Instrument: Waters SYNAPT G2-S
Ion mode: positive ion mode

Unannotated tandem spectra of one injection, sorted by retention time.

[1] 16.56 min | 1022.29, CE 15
tall (above 50% of base peak): 980.25 981.26. medium (10-50%): 906.24 907.24 982.24 982.26 983.25 984.25 1022.28 1022.30.

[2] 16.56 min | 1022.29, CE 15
tall (above 50% of base peak): 894.62 974.35 1022.28. medium (10-50%): 213.77 555.05 575.01 801.52 941.43 979.18 1012.32.

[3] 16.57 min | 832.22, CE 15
tall (above 50% of base peak): 281.05 355.06. medium (10-50%): 147.06 221.08 266.99 283.04 341.01 356.06 357.06 832.22.

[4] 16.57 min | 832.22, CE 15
tall (above 50% of base peak): 281.05 355.06. medium (10-50%): 221.08 266.99 326.96 341.01 356.06 357.06 415.03 832.21.

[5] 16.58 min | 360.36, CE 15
tall (above 50% of base peak): 268.29 360.35. medium (10-50%): 65.96 69.86 91.05 107.72 118.07 187.00 279.13 352.32.

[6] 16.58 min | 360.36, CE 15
tall (above 50% of base peak): 360.36. medium (10-50%): 91.05 198.67 232.48 247.68 268.29 268.61 269.29 275.18 326.98.

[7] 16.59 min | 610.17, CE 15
tall (above 50% of base peak): 267.00 281.04 355.06. medium (10-50%): 147.06 207.03 221.08 326.96 356.06 400.98 468.33.

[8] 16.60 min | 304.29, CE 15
tall (above 50% of base peak): 91.05 168.15 304.29 304.30. medium (10-50%): 50.39 177.06 178.35 222.62 280.82 296.72.

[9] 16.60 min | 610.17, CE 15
tall (above 50% of base peak): 221.08 281.04 355.06. medium (10-50%): 147.06 266.99 268.99 356.06 356.06 357.07 610.17.

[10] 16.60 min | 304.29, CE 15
tall (above 50% of base peak): 304.29. medium (10-50%): 138.95 203.85 212.23 214.24 237.02 252.95 260.12 265.02 304.30.

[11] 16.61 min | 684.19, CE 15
tall (above 50% of base peak): 207.03 341.01 429.08. medium (10-50%): 73.05 221.08 266.99 281.05 342.02 355.06 430.08.

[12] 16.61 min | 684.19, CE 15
tall (above 50% of base peak): 341.01 429.08. medium (10-50%): 147.06 207.03 221.08 281.05 324.98 355.06 356.06 430.08.

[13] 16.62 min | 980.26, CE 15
tall (above 50% of base peak): 221.08 281.05 341.01. medium (10-50%): 207.03 355.06 356.06 429.08 430.08 503.10 980.26.

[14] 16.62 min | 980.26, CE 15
tall (above 50% of base peak): 281.05 341.01 355.06. medium (10-50%): 207.03 221.08 282.05 342.01 429.08 503.10 980.26.

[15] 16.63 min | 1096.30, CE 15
tall (above 50% of base peak): 980.26 981.26 982.24 1022.28 1054.27 1055.26 1055.28 1056.28. medium (10-50%): 1021.28 1096.31.

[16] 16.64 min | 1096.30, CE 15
tall (above 50% of base peak): 291.22 418.13 509.70 514.68 554.98 691.42 811.62 939.31. medium (10-50%): 532.10 840.43.

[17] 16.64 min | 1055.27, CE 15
tall (above 50% of base peak): 221.08 281.04 355.06 1055.27. medium (10-50%): 207.03 282.04 341.01 356.06 357.06 429.08.

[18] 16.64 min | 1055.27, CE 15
tall (above 50% of base peak): 221.08 281.04 355.06 1055.27. medium (10-50%): 282.04 341.01 356.06 357.06 429.08 430.08.

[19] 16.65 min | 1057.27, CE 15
tall (above 50% of base peak): 281.05 355.06 1057.27. medium (10-50%): 221.08 282.04 283.04 341.01 356.06 357.06 431.08.

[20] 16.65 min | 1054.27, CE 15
tall (above 50% of base peak): 221.08 281.05 355.06. medium (10-50%): 207.03 282.05 341.01 356.06 357.06 429.08 1054.27.

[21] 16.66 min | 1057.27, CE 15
tall (above 50% of base peak): 221.08 281.05 355.06 356.06 357.06 1057.27. medium (10-50%): 222.08 282.04 343.01 430.08.

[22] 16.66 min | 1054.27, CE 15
tall (above 50% of base peak): 221.08 281.05 355.06. medium (10-50%): 207.03 282.05 341.01 356.06 415.03 429.08 1054.27.

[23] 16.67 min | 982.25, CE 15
tall (above 50% of base peak): 281.04 282.05 982.25. medium (10-50%): 207.03 221.08 341.01 342.01 355.06 356.06 429.08.

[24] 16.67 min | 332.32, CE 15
tall (above 50% of base peak): 240.26 332.32. medium (10-50%): 91.05 241.27. short (below 10%): 138.95 162.99 181.00 234.95 261.05 314.92.

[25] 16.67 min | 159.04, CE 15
tall (above 50% of base peak): 56.45 77.01 101.01.

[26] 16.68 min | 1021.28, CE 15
tall (above 50% of base peak): 899.51. medium (10-50%): 193.01 627.27 657.45 801.67 815.84 855.04 860.69 1017.68 1021.27.

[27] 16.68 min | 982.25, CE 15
tall (above 50% of base peak): 281.05 341.01 429.08 982.25. medium (10-50%): 207.03 221.08 282.04 355.06 356.06 430.08.

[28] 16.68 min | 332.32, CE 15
tall (above 50% of base peak): 240.26 332.32. medium (10-50%): 91.05 190.98 201.00 241.27. short (below 10%): 122.96 156.96 166.95 241.26.

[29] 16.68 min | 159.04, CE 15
tall (above 50% of base peak): 119.01 141.03. medium (10-50%): 117.00 129.04.

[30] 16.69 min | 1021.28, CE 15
tall (above 50% of base peak): 182.93 243.23 615.01 629.53 712.23 751.83 909.64 938.55 997.83 1021.27.
